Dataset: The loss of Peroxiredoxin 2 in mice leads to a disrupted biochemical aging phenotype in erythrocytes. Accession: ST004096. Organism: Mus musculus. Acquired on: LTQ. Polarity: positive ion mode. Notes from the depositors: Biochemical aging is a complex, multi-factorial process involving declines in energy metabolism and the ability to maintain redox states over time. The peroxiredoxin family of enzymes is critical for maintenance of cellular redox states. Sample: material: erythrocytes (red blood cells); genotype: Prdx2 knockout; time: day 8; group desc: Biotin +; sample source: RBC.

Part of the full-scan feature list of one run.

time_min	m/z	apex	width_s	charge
4.82	728.3	2.6e5	2	1
4.82	714.0	1.6e5	2	1
4.82	716.2	1.5e5	1	-
4.82	598.3	1.5e5	2	-
4.82	605.9	1.3e5	2	-
4.82	904.5	1.3e5	2	1
4.82	723.5	1.1e5	2	-
4.82	892.3	8.9e4	1	-
4.83	608.4	4.7e5	2	-
4.83	735.2	3.5e5	2	-
4.83	736.2	2.7e5	2	-
4.83	605.6	2.1e5	4	-
4.83	753.8	2.0e5	2	-
4.83	620.4	1.5e5	2	-
4.83	729.7	1.3e5	3	-
4.83	724.8	1.1e5	2	-
4.83	721.4	8.9e4	2	-
4.84	623.0	5.7e5	2	-
4.84	631.1	5.1e5	2	1
4.84	630.4	4.5e5	2	-
4.84	637.7	4.5e5	1	-
4.84	744.8	3.7e5	1	1
4.84	624.7	3.1e5	3	1
4.84	613.0	2.0e5	2	-
4.84	740.5	1.6e5	1	-
4.84	936.4	1.2e5	2	1
4.84	645.7	4.2e5	3	1
4.84	638.5	3.8e5	2	-
4.84	645.0	3.0e5	2	-
4.84	652.4	2.8e5	2	-
4.84	653.5	2.7e5	2	-
4.84	772.3	2.6e5	2	-
4.84	761.6	2.6e5	1	-
4.84	770.3	2.4e5	2	1
4.84	762.5	2.1e5	2	-
4.84	763.3	2.0e5	2	1
4.84	627.6	1.8e5	2	-
4.84	640.2	1.7e5	3	1
4.84	754.8	1.6e5	2	-
4.84	562.1	1.5e5	3	-
